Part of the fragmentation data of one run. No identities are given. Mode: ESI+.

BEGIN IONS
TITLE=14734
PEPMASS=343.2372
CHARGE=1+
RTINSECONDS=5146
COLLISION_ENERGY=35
172.1131 12
186.0346 30
193.1131 9
200.0962 15
205.0659 24
219.1606 10
228.1417 10
243.1264 33
244.1605 16
245.1237 27
272.2377 13
284.2350 100
285.2993 26
326.2751 28
END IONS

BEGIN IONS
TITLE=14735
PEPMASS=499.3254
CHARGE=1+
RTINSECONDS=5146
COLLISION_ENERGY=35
245.2910 12
263.2670 15
305.2972 9
317.3392 6
329.3449 7
335.2600 6
337.3074 100
371.3810 22
379.3301 6
389.3166 9
445.3816 37
463.4252 28
480.8663 9
481.4881 35
END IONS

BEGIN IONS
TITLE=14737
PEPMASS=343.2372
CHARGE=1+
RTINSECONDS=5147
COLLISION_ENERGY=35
172.0395 15
186.0897 32
200.1393 16
205.0574 26
219.1111 13
228.1254 11
243.1382 39
244.1464 18
245.1664 29
272.2075 15
284.1944 100
285.2466 26
325.3820 12
326.2982 27
END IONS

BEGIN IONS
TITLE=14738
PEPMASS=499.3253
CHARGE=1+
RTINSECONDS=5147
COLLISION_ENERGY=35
245.2528 14
263.3019 12
305.3580 8
329.2773 6
335.3555 7
337.3287 100
347.2867 6
371.3377 20
389.4637 6
407.2917 8
427.4105 8
445.4502 32
463.3593 28
481.4008 40
END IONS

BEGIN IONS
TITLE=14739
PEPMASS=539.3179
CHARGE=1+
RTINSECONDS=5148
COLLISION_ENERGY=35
185.0974 37
203.0294 75
259.0812 83
377.3970 62
408.2949 27
409.3536 54
481.3460 29
494.4555 85
495.5236 29
502.4680 32
503.4999 26
520.5254 100
521.4859 84
522.5228 26
END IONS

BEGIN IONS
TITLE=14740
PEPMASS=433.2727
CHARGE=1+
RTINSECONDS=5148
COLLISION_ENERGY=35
293.2090 10
303.2658 9
304.2296 20
307.2061 18
321.3082 19
335.2438 59
349.3792 11
391.3674 9
392.3598 12
401.4606 36
402.3521 100
405.4065 9
415.3734 8
418.3393 26
END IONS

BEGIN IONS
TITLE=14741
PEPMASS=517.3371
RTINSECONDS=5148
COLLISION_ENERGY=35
233.1162 14
323.1230 19
324.1546 11
417.7653 16
419.1375 11
443.2082 20
461.4215 14
481.4808 18
482.9554 14
485.2814 13
498.8539 53
499.4973 100
500.7134 32
508.4171 14
END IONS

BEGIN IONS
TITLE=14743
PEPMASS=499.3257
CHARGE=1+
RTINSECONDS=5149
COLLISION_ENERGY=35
263.2529 12
305.3798 8
315.1590 6
317.3079 7
335.3509 9
337.3992 100
349.0701 6
353.3160 15
365.4243 6
371.4108 22
389.4063 11
445.3642 35
463.4421 31
481.3222 51
END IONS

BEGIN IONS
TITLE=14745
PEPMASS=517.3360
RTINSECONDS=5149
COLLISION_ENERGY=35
253.2390 12
271.0417 7
407.4031 7
417.2551 15
443.3469 17
448.9763 10
457.2365 12
458.3563 10
459.5459 8
473.6501 9
481.5002 10
482.7848 7
488.9055 9
499.3585 100
END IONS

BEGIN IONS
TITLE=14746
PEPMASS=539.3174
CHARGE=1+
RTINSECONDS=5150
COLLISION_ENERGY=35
185.0471 27
202.9986 62
259.1528 68
295.2305 19
373.3596 24
377.3917 66
409.4287 91
479.1331 18
493.8206 45
494.5676 89
495.5435 30
502.5148 43
520.6093 88
521.4380 100
END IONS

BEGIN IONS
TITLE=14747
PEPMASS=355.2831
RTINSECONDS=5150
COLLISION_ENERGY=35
135.1144 3
149.1878 3
163.1807 3
165.1741 3
245.2176 48
247.2925 4
263.1936 84
267.1034 8
281.2496 11
313.2050 3
313.9396 29
319.3521 6
337.3150 100
340.1678 4
END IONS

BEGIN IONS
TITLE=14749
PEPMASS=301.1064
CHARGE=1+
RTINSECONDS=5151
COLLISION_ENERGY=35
233.0474 100
234.0754 40
END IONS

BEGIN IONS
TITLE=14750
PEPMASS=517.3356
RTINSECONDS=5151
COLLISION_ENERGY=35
237.1863 11
253.0378 48
255.1743 9
322.8615 11
405.3474 16
415.8248 9
443.2928 9
457.4485 11
469.3796 9
471.0573 9
480.7118 13
482.5306 10
499.2980 100
501.3259 9
END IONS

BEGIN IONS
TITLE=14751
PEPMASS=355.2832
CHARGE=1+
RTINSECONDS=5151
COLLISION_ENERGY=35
149.1818 3
164.9032 3
175.1689 4
245.2813 35
247.2456 3
263.2284 61
265.2280 10
267.0645 4
281.2308 8
313.9206 30
319.2350 5
327.3352 3
331.7249 4
337.2037 100
END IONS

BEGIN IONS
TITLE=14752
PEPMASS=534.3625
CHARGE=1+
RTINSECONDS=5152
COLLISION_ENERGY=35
356.1129 36
385.0066 19
409.2983 20
433.3804 28
434.4425 100
435.3456 84
464.3742 46
467.2146 19
473.3158 14
489.5621 17
491.0498 24
500.3807 87
516.6505 33
517.4835 90
END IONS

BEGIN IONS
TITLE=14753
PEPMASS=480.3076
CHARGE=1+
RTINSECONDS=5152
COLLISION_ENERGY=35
316.3087 3
339.3345 83
381.2842 2
419.2707 9
421.3588 3
434.2923 3
452.5328 2
462.2294 100
463.0685 4
END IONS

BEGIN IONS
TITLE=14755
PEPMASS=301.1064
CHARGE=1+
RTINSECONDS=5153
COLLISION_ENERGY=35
233.0695 100
234.0469 19
END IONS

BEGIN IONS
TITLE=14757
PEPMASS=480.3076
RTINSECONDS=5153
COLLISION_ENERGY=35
339.4110 79
419.1261 8
421.1015 3
462.2415 100
463.3095 3
END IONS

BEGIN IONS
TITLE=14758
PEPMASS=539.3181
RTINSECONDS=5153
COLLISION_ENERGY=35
185.0930 25
203.1519 56
259.1762 43
377.4326 47
408.3489 23
409.3623 38
411.4316 30
479.3150 19
493.4724 34
494.4598 62
495.4678 23
501.9515 22
520.3395 44
521.3998 100
END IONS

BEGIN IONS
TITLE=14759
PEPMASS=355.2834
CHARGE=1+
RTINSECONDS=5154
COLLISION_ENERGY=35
161.1528 3
245.1997 47
247.1471 4
263.2658 94
265.1933 12
267.1717 5
281.1936 10
313.8700 28
319.3650 5
331.1754 5
331.8966 4
337.3037 100
340.2175 4
341.2157 4
END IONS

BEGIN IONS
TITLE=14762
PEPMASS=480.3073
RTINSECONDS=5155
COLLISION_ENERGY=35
308.3528 2
339.3420 72
419.1061 7
434.3165 3
462.2564 100
463.0667 2
END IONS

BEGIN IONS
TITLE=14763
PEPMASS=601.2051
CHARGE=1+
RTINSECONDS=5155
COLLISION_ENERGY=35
394.4700 12
407.1750 25
449.7615 32
451.4119 9
471.5267 9
481.4779 11
513.4197 12
554.6675 8
555.3425 100
556.3792 10
565.7020 13
582.2213 18
583.2729 37
584.0760 16
END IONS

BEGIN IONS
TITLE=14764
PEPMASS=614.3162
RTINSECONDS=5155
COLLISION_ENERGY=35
232.9938 4
463.5667 4
483.1978 4
544.5289 24
545.4363 100
546.4980 28
567.3156 13
568.3804 7
572.9715 11
578.3927 15
579.2441 19
580.0587 4
595.4857 7
596.3808 4
END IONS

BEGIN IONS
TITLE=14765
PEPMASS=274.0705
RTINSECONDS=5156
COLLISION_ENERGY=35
148.1404 17
189.0910 16
218.1186 13
219.2148 14
225.9428 15
228.1629 30
230.2086 15
231.1677 15
232.0522 18
246.2569 81
253.0966 16
255.1923 38
256.1584 100
259.2324 26
END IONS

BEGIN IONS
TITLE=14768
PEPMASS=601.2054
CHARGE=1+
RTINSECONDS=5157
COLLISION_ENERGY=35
301.1549 36
407.1033 58
428.7645 12
439.2344 21
450.1841 21
450.9862 25
470.8943 13
545.1913 12
555.2936 100
565.4292 15
573.6965 13
582.5994 23
583.4037 47
592.4614 10
END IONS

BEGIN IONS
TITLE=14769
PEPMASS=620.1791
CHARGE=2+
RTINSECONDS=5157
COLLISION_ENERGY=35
368.1340 40
402.0269 37
425.3372 2
436.0066 57
470.0490 100
470.7104 5
585.3905 6
586.0900 5
602.5648 2
END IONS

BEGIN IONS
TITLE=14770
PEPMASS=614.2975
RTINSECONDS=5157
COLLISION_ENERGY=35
394.8918 4
404.1947 3
429.6736 3
463.4788 10
464.4380 4
544.4268 24
545.4744 100
546.4838 40
567.3008 7
572.9081 8
578.8215 34
579.7019 13
595.6457 7
596.4276 5
END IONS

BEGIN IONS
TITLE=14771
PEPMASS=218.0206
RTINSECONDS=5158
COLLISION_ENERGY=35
161.0360 3
161.9641 21
190.0065 100
END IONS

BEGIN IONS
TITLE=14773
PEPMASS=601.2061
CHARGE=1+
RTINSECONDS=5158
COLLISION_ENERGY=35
232.9835 14
301.1418 19
407.1878 90
428.2627 11
439.3141 22
450.4417 26
451.2875 13
485.2496 13
545.4202 12
555.2089 100
565.4987 16
566.2179 8
582.5700 32
583.6120 47
END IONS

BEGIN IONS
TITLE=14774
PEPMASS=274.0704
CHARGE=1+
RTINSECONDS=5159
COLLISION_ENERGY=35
148.0526 12
160.9475 14
216.1410 13
217.2574 21
228.1035 28
231.1947 23
232.0702 12
233.0687 15
237.9420 21
245.9206 35
253.2903 31
255.2460 87
256.3143 100
262.0469 13
END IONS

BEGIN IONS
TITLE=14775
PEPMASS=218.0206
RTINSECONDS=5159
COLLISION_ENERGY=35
161.0813 3
162.0042 22
189.9990 100
END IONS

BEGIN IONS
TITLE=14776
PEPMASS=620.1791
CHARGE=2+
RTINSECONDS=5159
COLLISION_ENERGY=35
368.0778 42
402.0573 37
425.3538 2
436.0202 60
470.0955 100
489.4824 2
585.8648 7
END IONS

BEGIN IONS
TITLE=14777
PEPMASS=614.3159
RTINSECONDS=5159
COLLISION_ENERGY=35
428.9513 3
463.0277 7
463.6517 4
544.3812 22
545.4585 100
546.4245 40
555.3819 3
567.2751 6
568.3363 4
572.9919 10
578.9277 45
579.6945 13
580.4964 3
595.9495 9
END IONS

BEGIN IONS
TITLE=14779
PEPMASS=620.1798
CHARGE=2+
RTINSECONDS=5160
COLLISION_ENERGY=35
368.1441 35
402.0054 34
425.2631 2
436.0521 52
470.0574 100
585.4445 4
586.1580 7
END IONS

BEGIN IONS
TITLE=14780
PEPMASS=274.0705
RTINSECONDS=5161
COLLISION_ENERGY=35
129.9588 10
148.0579 12
177.0867 10
191.1242 13
203.2343 10
228.1763 32
232.2581 20
232.9411 15
238.2017 23
253.0288 15
255.1528 62
256.1752 100
259.1129 29
262.0595 19
END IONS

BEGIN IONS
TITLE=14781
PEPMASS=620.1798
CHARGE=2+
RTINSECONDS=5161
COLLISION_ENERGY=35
368.2299 33
402.0687 24
402.6958 6
436.2003 55
470.2217 100
585.5721 3
586.2981 5
END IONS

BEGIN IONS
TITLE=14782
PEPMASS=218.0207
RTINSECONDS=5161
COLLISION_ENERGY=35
161.1073 3
161.9924 23
189.9912 100
END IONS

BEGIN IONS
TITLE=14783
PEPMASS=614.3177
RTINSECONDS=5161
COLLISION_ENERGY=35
233.1785 4
301.0472 4
463.1887 9
464.0302 9
471.7021 3
544.4163 16
545.4419 100
546.5399 33
568.2955 4
572.8876 7
578.4858 18
579.1317 14
579.7840 14
596.3151 6
END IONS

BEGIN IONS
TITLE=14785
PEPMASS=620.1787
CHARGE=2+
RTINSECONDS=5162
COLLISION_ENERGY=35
368.2504 36
402.0837 27
402.7088 7
436.1692 56
470.2251 100
585.8055 11
END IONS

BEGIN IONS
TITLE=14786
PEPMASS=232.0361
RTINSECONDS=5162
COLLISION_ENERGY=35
172.9743 8
217.0420 100
218.1110 13
END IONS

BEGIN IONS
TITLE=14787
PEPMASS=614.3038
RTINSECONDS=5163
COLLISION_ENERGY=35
233.1767 4
428.9744 4
429.8780 3
463.3256 10
464.3767 3
544.4210 22
545.4434 100
546.4493 26
572.9513 9
578.5165 22
579.2231 29
580.3184 3
595.3718 5
596.4955 5
END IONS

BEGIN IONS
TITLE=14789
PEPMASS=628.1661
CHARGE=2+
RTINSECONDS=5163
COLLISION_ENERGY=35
233.1190 40
301.0879 24
327.3608 26
375.9305 59
409.5444 26
410.1554 38
443.9071 94
477.5011 77
478.1407 100
486.4029 39
593.1855 37
593.9180 30
819.0997 36
887.1106 76
END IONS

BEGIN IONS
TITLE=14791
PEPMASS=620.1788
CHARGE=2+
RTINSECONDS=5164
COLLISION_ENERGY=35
368.2714 37
402.2216 32
436.1991 50
470.2331 100
585.3283 3
586.0304 8
END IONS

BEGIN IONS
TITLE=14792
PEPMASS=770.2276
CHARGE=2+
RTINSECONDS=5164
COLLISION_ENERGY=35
325.5302 23
428.3165 31
483.3890 45
505.4374 40
523.4757 24
542.5091 27
557.5254 31
623.2191 23
641.4684 58
695.5914 62
709.4981 30
726.6323 67
751.5630 100
752.6101 62
END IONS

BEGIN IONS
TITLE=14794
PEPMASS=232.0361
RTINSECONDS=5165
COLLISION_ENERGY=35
173.0639 7
216.9972 100
217.9978 9
END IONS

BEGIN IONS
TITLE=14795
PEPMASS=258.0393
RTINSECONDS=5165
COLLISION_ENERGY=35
146.0605 18
159.0888 29
173.1030 19
200.9523 21
214.0952 22
215.0357 25
216.2766 30
217.0031 100
229.2317 21
230.1406 52
234.8973 35
239.1453 44
240.1378 70
242.1137 22
END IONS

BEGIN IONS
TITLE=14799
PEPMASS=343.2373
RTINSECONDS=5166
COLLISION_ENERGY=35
172.1500 11
186.0094 28
200.1332 12
205.1491 29
219.2001 8
228.1839 9
233.2178 12
243.1280 33
244.1328 8
245.1122 20
284.2178 100
298.2252 10
325.2866 33
326.3458 26
END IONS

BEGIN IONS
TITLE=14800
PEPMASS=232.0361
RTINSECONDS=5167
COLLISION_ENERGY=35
172.9966 10
216.9761 100
218.0918 16
END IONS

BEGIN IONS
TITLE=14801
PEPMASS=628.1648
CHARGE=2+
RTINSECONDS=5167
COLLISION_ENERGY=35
233.1053 19
301.0122 12
327.3386 16
375.9426 37
409.8723 33
443.8132 47
452.7045 11
477.9233 100
486.5331 24
593.4649 23
751.1370 8
819.0363 22
886.1931 15
887.0180 36
END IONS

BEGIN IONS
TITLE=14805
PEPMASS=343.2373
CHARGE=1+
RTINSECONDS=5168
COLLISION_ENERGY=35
172.1211 14
186.0484 30
193.1162 13
200.0174 15
205.0381 30
228.1432 9
233.1395 9
243.1302 33
244.3075 13
245.1562 21
272.3263 9
284.2155 100
325.3244 43
326.3054 28
END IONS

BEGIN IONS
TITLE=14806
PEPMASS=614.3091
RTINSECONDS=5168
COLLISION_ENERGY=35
233.1221 6
428.9195 4
429.6721 4
463.2958 11
464.0500 9
544.5449 30
545.4493 100
546.5479 48
567.3444 4
572.9586 10
578.8490 66
579.8691 17
595.3215 9
596.4194 7
END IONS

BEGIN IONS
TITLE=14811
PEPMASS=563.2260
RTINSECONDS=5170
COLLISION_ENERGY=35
207.2568 5
369.2177 6
377.1448 7
395.1919 15
479.4881 7
499.3187 7
503.2982 81
504.4203 34
517.3292 100
530.5266 7
531.3914 7
532.3358 6
544.6715 12
545.3789 70
END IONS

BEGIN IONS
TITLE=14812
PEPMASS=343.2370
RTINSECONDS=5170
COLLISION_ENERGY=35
172.0950 9
186.1137 29
193.1197 11
200.0701 15
205.1246 31
228.0766 11
230.2868 9
233.2262 10
243.1221 34
245.1494 18
272.2653 12
284.2412 100
325.2961 44
326.3014 25
END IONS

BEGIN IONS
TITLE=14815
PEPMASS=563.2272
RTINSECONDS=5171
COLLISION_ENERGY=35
205.0524 8
207.1897 10
329.2651 12
377.3672 6
395.2607 10
479.4196 7
499.2075 9
503.3503 100
504.4247 26
517.3723 98
531.3757 14
532.4105 7
544.5466 20
545.3167 82
END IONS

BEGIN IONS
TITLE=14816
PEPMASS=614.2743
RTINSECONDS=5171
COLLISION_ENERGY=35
301.0104 3
351.1949 3
361.1125 4
429.2363 5
463.2934 13
464.4563 3
544.3227 20
545.4693 100
546.4479 34
572.9842 7
578.6511 44
579.4698 22
595.4291 12
596.4503 5
END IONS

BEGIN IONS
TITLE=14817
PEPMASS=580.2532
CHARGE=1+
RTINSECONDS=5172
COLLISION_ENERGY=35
280.1710 22
389.1938 19
427.2475 18
429.8563 90
474.6549 18
477.4544 18
521.4509 33
533.1423 15
534.4431 19
543.8671 30
549.4803 25
561.4602 100
562.1929 55
563.4653 16
END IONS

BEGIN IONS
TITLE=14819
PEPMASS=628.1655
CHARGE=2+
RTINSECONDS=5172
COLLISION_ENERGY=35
233.0970 23
301.0954 19
327.3915 20
375.9993 47
443.7862 55
477.1727 19
477.9478 100
486.7409 26
593.1705 34
593.9770 23
609.7672 16
818.9940 24
886.3315 25
887.0715 46
END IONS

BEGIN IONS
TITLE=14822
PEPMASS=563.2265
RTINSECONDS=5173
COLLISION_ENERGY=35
329.2340 6
395.3309 8
412.6534 7
439.1450 6
479.2882 10
499.3441 9
503.2908 92
504.4073 29
517.3531 100
530.4039 6
531.3299 11
532.3431 9
544.6805 17
545.3168 80
END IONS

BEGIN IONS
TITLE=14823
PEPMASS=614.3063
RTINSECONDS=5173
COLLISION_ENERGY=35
403.7313 3
463.3090 10
470.1943 3
472.4532 3
544.3818 21
545.4390 100
546.4306 29
572.9984 7
578.9388 26
579.9756 6
595.4214 9
596.3671 15
597.5134 3
598.3082 3
END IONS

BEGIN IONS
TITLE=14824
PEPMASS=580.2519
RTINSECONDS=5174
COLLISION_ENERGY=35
349.4058 17
428.6577 25
430.2689 25
449.3824 18
459.6953 19
519.3640 19
521.4326 19
544.5213 24
547.3082 21
549.0929 18
561.4739 100
562.3818 79
563.2956 64
564.1042 17
END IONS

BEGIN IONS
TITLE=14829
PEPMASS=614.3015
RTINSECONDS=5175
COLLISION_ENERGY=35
463.2994 8
463.9742 6
467.2603 6
544.6238 41
545.4379 100
546.4939 41
553.5458 6
573.0895 6
578.4285 21
579.1676 14
581.1647 5
595.1703 8
596.2509 23
604.8054 5
END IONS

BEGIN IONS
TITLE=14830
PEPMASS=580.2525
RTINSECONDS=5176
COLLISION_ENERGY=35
428.9527 63
429.7784 56
505.4964 16
519.4737 21
520.9328 20
533.4995 15
534.3806 20
543.1329 19
544.2108 14
547.5173 15
561.6234 100
562.6658 47
563.5396 18
570.6606 16
END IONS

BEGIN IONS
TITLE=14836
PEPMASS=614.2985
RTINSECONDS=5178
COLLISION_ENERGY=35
394.2851 5
400.4025 5
463.0255 11
464.1579 10
544.3652 16
545.4631 100
546.5756 32
567.6922 7
573.0139 10
577.7839 5
578.9526 12
595.5156 14
596.4337 8
597.1594 7
END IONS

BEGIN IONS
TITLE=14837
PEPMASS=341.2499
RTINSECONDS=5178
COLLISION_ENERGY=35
109.0180 3
121.0835 6
135.1135 4
143.0099 2
149.1126 3
169.0470 2
173.0983 2
181.1380 2
187.1160 3
245.2197 3
247.2122 7
299.2953 4
305.1408 3
323.2303 100
END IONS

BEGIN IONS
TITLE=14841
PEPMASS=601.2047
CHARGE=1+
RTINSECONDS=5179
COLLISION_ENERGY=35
367.1581 29
407.0966 70
439.1208 58
451.0096 32
501.2831 24
516.3682 41
527.4101 22
532.3526 26
537.0920 19
541.6654 17
554.9380 39
582.4163 100
583.4487 78
584.5280 28
END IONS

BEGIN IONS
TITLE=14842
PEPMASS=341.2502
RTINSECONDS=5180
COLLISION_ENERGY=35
109.0533 2
121.1159 5
135.1101 4
173.0613 2
187.1339 2
245.1872 3
247.3075 9
299.3716 4
305.2416 3
323.2462 100
END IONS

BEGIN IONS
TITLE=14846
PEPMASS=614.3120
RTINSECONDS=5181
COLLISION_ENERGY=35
463.4741 7
544.4180 32
545.4417 100
546.4488 33
553.8995 5
554.5564 5
567.5754 13
569.2833 8
572.8923 11
578.0746 5
579.2507 19
595.3721 30
596.4645 20
597.3498 6
END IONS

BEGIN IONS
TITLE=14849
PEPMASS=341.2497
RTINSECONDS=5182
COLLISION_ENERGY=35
121.0777 3
135.1547 5
149.1531 2
186.9611 2
245.1787 4
247.2172 9
299.2345 3
305.2867 4
323.2448 100
END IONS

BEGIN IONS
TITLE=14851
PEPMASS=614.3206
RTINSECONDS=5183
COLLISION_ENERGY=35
467.2859 13
544.3927 20
545.4147 100
546.4456 43
553.2870 11
554.7311 6
567.5860 9
572.8870 21
578.1530 6
579.2820 14
581.6081 7
595.2685 18
596.3864 12
597.5663 18
END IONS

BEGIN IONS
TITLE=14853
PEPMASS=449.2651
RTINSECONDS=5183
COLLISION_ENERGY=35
169.0194 12
263.1523 17
301.9896 13
316.1510 16
337.2927 100
361.2501 10
372.2920 25
391.3729 18
400.4013 12
404.6775 12
413.4421 11
417.2127 12
431.2701 99
432.4133 18
END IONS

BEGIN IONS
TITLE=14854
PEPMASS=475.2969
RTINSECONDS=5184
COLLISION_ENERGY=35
363.1930 30
401.2402 6
417.4145 6
418.4289 2
419.2278 100
429.0978 3
431.4734 3
441.4031 3
456.3547 6
457.3973 15
END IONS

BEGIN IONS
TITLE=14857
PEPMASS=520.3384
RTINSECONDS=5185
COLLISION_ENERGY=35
184.0963 57
271.2440 2
309.8782 2
368.0745 4
402.0974 9
419.2141 5
445.2233 4
473.6945 2
475.3320 4
476.4366 4
484.7019 2
492.5690 3
502.3696 100
503.5980 4
END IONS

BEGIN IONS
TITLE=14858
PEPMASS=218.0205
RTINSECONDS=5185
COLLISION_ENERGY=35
161.0762 2
162.0155 17
189.9666 100
END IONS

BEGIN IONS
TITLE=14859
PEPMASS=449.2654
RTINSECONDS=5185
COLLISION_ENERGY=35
168.9591 11
316.2304 16
329.1351 11
337.3560 100
372.1893 34
391.3211 26
400.3089 20
405.2597 11
413.4142 14
417.2008 24
430.5087 31
431.2870 79
432.3569 15
439.9344 17
END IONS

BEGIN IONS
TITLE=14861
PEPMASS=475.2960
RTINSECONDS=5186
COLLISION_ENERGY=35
363.1982 38
419.2293 100
457.4424 8
END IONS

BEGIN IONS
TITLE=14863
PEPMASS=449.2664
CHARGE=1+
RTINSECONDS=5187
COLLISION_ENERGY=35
169.1055 8
291.2910 7
337.3784 100
361.3517 10
372.3442 54
377.3547 7
389.3680 15
390.8467 8
400.2006 19
403.4256 12
413.3109 11
417.1948 16
431.4292 63
432.4300 16
END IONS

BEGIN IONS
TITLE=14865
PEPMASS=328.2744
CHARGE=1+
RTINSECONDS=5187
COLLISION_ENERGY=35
128.9548 6
143.1075 6
164.0917 4
213.1024 6
227.0779 6
228.1902 4
249.1423 7
250.2811 8
281.2495 4
282.2734 9
286.2410 5
292.3259 5
309.2670 66
310.2684 100
END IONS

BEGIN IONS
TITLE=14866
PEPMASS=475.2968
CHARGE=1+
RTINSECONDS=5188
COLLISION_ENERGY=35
363.2442 40
387.1834 2
417.4848 2
419.1488 100
439.1136 2
456.4557 4
457.3926 12
END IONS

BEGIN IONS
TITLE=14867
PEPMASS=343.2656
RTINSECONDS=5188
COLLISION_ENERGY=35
172.0712 16
186.0836 37
200.1870 14
205.1068 29
230.2197 12
233.2397 11
243.1481 48
244.1461 11
245.2066 27
272.1989 15
284.2505 100
298.3214 12
325.2705 55
326.2711 31
END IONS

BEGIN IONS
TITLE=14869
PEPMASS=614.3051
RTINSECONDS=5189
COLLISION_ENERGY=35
366.3588 17
432.3771 17
484.3687 24
539.5547 18
544.5843 24
545.4933 69
546.5515 43
553.4310 24
577.4382 18
578.8135 27
581.8305 15
595.4948 78
596.4637 100
597.3884 31
END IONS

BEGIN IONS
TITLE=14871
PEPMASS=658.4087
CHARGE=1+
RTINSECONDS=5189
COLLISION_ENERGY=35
337.3441 17
353.2782 3
431.3954 8
517.5170 100
560.5548 4
597.9374 6
600.7557 3
602.6335 4
612.3986 6
614.4488 3
615.3765 10
639.7123 18
640.5155 77
641.6446 5
END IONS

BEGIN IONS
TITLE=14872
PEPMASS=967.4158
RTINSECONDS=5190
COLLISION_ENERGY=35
424.0247 19
473.3607 20
490.4611 18
532.2374 23
715.6304 20
729.9678 19
747.3680 29
854.7816 23
857.2794 37
905.3732 36
930.3284 19
935.2427 26
948.5051 71
949.4265 100
END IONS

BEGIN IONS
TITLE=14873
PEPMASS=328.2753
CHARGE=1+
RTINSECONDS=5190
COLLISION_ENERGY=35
97.1018 5
129.0425 4
142.9927 6
164.1176 6
201.9691 5
213.1247 5
244.0795 5
249.2789 8
250.2444 5
282.2425 7
291.3217 4
300.3244 4
309.2521 58
310.2865 100
END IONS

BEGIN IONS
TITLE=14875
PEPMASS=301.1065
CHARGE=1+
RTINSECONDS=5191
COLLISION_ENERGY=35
233.0466 100
END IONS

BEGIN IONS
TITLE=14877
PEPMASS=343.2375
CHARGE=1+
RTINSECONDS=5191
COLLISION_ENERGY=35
172.0268 13
186.1217 28
193.0085 11
200.0516 14
205.1452 27
233.1831 11
243.1001 47
244.1738 12
245.1580 20
272.1989 14
284.2283 100
298.3078 10
325.2450 38
326.3567 36
END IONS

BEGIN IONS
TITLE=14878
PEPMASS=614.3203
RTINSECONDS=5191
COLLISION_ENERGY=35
381.2197 27
439.3000 34
473.4133 26
481.4595 26
527.5798 25
545.6522 64
546.4754 56
553.1198 39
556.6546 28
579.5992 50
595.3975 64
596.3942 100
597.3140 34
605.1125 65
END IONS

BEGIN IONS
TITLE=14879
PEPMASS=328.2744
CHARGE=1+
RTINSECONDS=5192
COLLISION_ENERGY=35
129.0011 7
143.1664 6
154.9832 5
213.0988 7
227.0837 5
228.2459 5
244.1584 7
249.2212 10
250.1874 7
286.3244 4
292.3128 6
300.2953 5
309.2200 58
310.2626 100
END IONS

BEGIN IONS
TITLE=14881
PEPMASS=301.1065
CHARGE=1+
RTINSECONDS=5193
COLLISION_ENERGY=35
232.9713 100
END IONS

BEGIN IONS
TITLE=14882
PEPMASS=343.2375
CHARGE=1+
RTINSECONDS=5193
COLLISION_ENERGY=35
172.0122 14
186.1077 30
199.9852 16
205.0769 25
228.1235 9
233.1354 12
243.1130 48
244.1315 10
245.1256 18
272.2558 13
284.2415 100
308.2698 9
325.3145 41
326.3099 28
END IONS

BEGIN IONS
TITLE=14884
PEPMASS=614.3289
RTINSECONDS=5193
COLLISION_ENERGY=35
307.0088 13
482.9368 15
523.7911 32
544.6664 20
545.5427 42
546.5467 25
551.2392 20
568.6015 13
579.3801 19
590.8596 15
591.8719 12
595.5041 100
596.6329 58
597.4951 18
END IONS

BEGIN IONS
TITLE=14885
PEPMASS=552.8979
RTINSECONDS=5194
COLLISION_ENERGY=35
284.9153 20
371.2332 15
405.3020 100
420.4130 18
423.3755 24
453.5198 15
463.2680 15
493.1195 24
507.2634 31
515.3303 15
518.3259 25
519.1808 22
534.4337 92
535.3439 44
END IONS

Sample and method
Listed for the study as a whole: Petroselinum crispum, blank sample
Instrument: LTQ-FT (Thermo Fisher Scientific)
Run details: organism: Petroselinum crispum; treatment: cultivation shelf grown; tissue: root
Data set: LC-MS analysis of parsley
Accession: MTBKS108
